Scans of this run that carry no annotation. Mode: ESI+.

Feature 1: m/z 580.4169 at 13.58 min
[[580.414, 100]; [578.655, 12]; [562.400, 7]; [538.530, 9]; [537.544, 16]; [508.437, 7]; [407.083, 8]; [380.243, 18]; [300.308, 10]; [299.303, 39]; [289.011, 6]; [285.305, 6]; [283.272, 16]; [282.279, 67]; [281.296, 25]; [225.135, 7]; [219.122, 6]; [144.921, 7]]

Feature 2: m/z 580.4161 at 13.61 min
[[580.417, 100]; [578.651, 7]; [537.541, 8]; [380.239, 22]; [347.118, 8]; [346.172, 8]; [312.142, 8]; [299.306, 26]; [290.037, 7]; [284.260, 7]; [282.324, 8]; [282.279, 50]; [281.285, 17]; [273.110, 7]; [270.063, 8]; [240.060, 7]; [174.010, 7]; [151.150, 8]]

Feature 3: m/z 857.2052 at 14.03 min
[[857.204, 84]; [855.205, 100]; [764.509, 7]; [652.942, 7]; [524.326, 7]; [400.826, 11]; [377.103, 7]; [362.023, 12]; [360.038, 7]; [358.069, 9]; [357.111, 6]; [356.067, 7]; [355.083, 7]; [301.058, 11]; [300.006, 7]; [283.173, 7]; [251.034, 7]; [226.966, 6]]

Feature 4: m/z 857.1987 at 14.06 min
[[857.207, 82]; [855.215, 100]; [854.628, 11]; [786.229, 8]; [521.219, 8]; [429.089, 8]; [361.024, 10]; [358.064, 11]; [357.070, 11]; [337.040, 8]; [318.007, 9]; [301.062, 9]; [298.031, 9]; [288.961, 7]; [226.967, 7]; [193.080, 7]; [193.045, 8]; [180.116, 8]]

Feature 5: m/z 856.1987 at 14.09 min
[[856.203, 100]; [852.626, 9]; [852.570, 13]; [835.967, 8]; [487.980, 8]; [482.112, 8]; [476.881, 7]; [448.035, 7]; [445.099, 9]; [431.078, 11]; [387.016, 10]; [377.078, 8]; [376.942, 8]; [312.030, 8]; [251.038, 22]; [226.952, 31]; [216.922, 12]; [158.960, 8]]

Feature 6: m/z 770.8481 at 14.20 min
[[498.892, 3]; [432.924, 2]; [430.913, 20]; [363.931, 2]; [362.927, 23]; [294.937, 6]; [227.954, 5]; [226.952, 100]; [158.963, 20]]

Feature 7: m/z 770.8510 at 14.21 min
[[498.905, 2]; [430.913, 12]; [362.926, 24]; [294.939, 5]; [227.956, 3]; [226.951, 100]; [158.963, 13]]

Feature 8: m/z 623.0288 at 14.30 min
[[623.031, 100]; [558.015, 37]; [541.003, 11]; [540.005, 90]; [477.987, 33]; [475.993, 17]; [457.983, 7]; [455.987, 19]; [415.979, 10]; [413.972, 12]; [393.971, 22]; [373.970, 8]; [371.964, 9]; [351.959, 14]; [331.958, 10]; [290.924, 7]; [289.944, 9]; [269.935, 5]]

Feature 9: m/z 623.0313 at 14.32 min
[[623.031, 100]; [558.016, 32]; [541.010, 7]; [540.007, 91]; [477.987, 30]; [475.993, 23]; [457.982, 8]; [455.987, 13]; [415.974, 13]; [413.982, 14]; [393.970, 23]; [353.953, 5]; [351.958, 6]; [331.952, 8]; [329.956, 6]; [311.949, 6]; [289.942, 6]; [269.937, 7]]

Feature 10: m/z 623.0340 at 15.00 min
[[623.031, 100]; [558.016, 30]; [541.009, 10]; [540.006, 88]; [477.988, 34]; [475.995, 21]; [457.985, 7]; [455.988, 21]; [415.973, 12]; [413.978, 14]; [393.970, 24]; [353.953, 5]; [351.960, 9]; [349.966, 5]; [333.949, 5]; [331.953, 13]; [290.928, 5]; [289.944, 8]]

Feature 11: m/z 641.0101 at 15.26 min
[[638.266, 86]; [602.029, 81]; [602.006, 58]; [579.803, 65]; [556.891, 64]; [555.207, 70]; [544.555, 59]; [540.063, 68]; [525.209, 62]; [519.272, 60]; [495.124, 61]; [421.888, 61]; [418.653, 56]; [407.335, 59]; [362.152, 57]; [298.129, 93]; [242.112, 100]; [180.069, 80]]

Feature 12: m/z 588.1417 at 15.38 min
[[586.256, 10]; [579.555, 12]; [558.023, 17]; [511.675, 12]; [476.004, 11]; [450.135, 12]; [398.664, 11]; [398.206, 11]; [359.684, 13]; [324.082, 14]; [268.929, 10]; [252.927, 12]; [227.072, 42]; [209.127, 11]; [155.080, 14]; [137.064, 13]; [136.063, 100]; [120.085, 16]]

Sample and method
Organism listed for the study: Colostethus panamansis
Acquired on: maXis
Extract: ethyl acetate
Setting: dorsal skin
Medium: R2A broth
Data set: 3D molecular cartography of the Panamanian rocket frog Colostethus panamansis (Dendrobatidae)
